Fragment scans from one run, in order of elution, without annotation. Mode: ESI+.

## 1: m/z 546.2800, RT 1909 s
ms2 <- data.frame(mass_to_charge = c(130.990, 200.180, 200.240, 282.030, 314.251, 516.630, 546.283),
  intensity = c(8, 9, 9, 9, 8, 9, 1000))

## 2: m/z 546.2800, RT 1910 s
ms2 <- data.frame(mass_to_charge = c(240.162, 388.337, 415.226, 423.454, 427.435, 444.749, 457.458, 458.493, 461.347, 474.559, 486.449, 487.346, 488.392, 489.413, 490.187, 502.546, 510.561, 511.558, 514.727, 527.604, 528.514, 529.445),
  intensity = c(58, 65, 57, 57, 64, 62, 211, 72, 137, 86, 129, 167, 75, 98, 128, 59, 210, 127, 85, 401, 899, 1000))

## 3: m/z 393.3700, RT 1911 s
ms2 <- data.frame(mass_to_charge = c(109.124, 111.139, 123.128, 127.133, 151.197, 191.170, 207.214, 233.175, 249.274, 265.233, 281.222, 295.329, 309.339, 319.352, 323.399, 333.347, 337.343, 361.365, 374.415, 375.390, 376.322, 377.199),
  intensity = c(68, 33, 75, 25, 90, 32, 33, 40, 39, 26, 857, 29, 55, 25, 43, 31, 87, 46, 35, 1000, 842, 33))

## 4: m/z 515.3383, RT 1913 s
ms2 <- data.frame(mass_to_charge = c(278.320, 385.190, 403.202, 441.255, 459.265, 497.317),
  intensity = c(22, 36, 206, 301, 1000, 37))

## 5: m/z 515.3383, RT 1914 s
ms2 <- data.frame(mass_to_charge = c(403.372, 441.315, 459.326, 460.249, 497.351, 498.403, 506.588),
  intensity = c(21, 188, 1000, 34, 198, 32, 20))

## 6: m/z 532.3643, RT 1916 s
ms2 <- data.frame(mass_to_charge = c(251.211, 308.239, 389.339, 391.786, 420.502, 447.401, 457.407, 458.404, 459.499, 469.504, 472.576, 474.532, 475.709, 476.446, 489.538, 496.442, 497.494, 500.505, 502.538, 513.565, 514.597, 515.503),
  intensity = c(85, 99, 48, 44, 149, 154, 403, 46, 71, 65, 127, 139, 96, 89, 110, 88, 129, 46, 60, 272, 1000, 412))

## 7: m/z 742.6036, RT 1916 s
ms2 <- data.frame(mass_to_charge = c(98.096, 100.076, 140.107, 156.138, 184.073, 270.315, 322.234, 434.361, 476.357, 477.364, 502.372, 544.419, 545.423, 588.482, 589.489, 630.477, 631.487, 742.603),
  intensity = c(36, 35, 23, 115, 25, 25, 270, 25, 764, 199, 59, 53, 90, 242, 161, 68, 1000, 63))

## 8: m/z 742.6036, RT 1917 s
ms2 <- data.frame(mass_to_charge = c(322.284, 476.413, 477.388, 502.484, 544.546, 545.512, 588.588, 589.726, 630.627, 631.621, 657.722, 725.722),
  intensity = c(56, 466, 62, 28, 27, 50, 141, 55, 105, 1000, 22, 40))

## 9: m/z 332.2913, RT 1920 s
ms2 <- data.frame(mass_to_charge = c(135.125, 136.129, 149.090, 150.105, 178.101, 192.231, 195.162, 206.236, 219.238, 229.201, 234.042, 247.158, 248.132, 258.225, 261.176, 271.187, 272.127, 273.214, 296.233, 300.312, 314.284, 315.279),
  intensity = c(99, 46, 49, 62, 60, 54, 40, 48, 83, 48, 42, 98, 132, 54, 39, 41, 88, 44, 107, 42, 1000, 357))

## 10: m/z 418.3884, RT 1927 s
ms2 <- data.frame(mass_to_charge = c(111.103, 113.133, 131.127, 131.998, 141.160, 163.186, 250.317, 260.995, 292.243, 296.269, 297.364, 314.332, 332.409, 335.397, 358.379, 361.428, 362.297, 372.429, 375.924, 400.463, 401.444),
  intensity = c(47, 278, 1000, 126, 28, 33, 20, 23, 21, 22, 36, 23, 22, 28, 28, 42, 228, 63, 22, 358, 110))

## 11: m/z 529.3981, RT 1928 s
ms2 <- data.frame(mass_to_charge = c(283.354, 385.331, 417.400, 441.353, 450.384, 454.532, 469.334, 471.421, 472.790, 473.425, 476.287, 477.424, 479.879, 482.550, 483.678, 485.464, 494.552, 497.368, 501.572, 510.609, 511.536, 512.454),
  intensity = c(37, 43, 71, 38, 39, 45, 105, 181, 52, 395, 102, 43, 214, 39, 85, 92, 40, 86, 54, 117, 1000, 241))

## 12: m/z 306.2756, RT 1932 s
ms2 <- data.frame(mass_to_charge = c(136.002, 137.061, 148.994, 149.922, 152.174, 179.218, 205.251, 206.151, 219.159, 222.156, 231.124, 243.288, 246.308, 248.215, 249.270, 260.869, 262.212, 264.126, 271.120, 288.332, 289.353, 292.258),
  intensity = c(106, 111, 84, 129, 132, 97, 89, 252, 63, 101, 112, 127, 409, 118, 203, 88, 92, 115, 106, 1000, 309, 73))

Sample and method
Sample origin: Homo sapiens
MS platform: LTQ Orbitrap Velos
Study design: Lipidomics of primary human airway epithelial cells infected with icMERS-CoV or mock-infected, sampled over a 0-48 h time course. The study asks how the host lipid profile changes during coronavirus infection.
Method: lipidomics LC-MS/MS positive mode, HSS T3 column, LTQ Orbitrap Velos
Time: 48 h
Material: primary human airway epithelial cells
Treatment: mock infection
Dataset: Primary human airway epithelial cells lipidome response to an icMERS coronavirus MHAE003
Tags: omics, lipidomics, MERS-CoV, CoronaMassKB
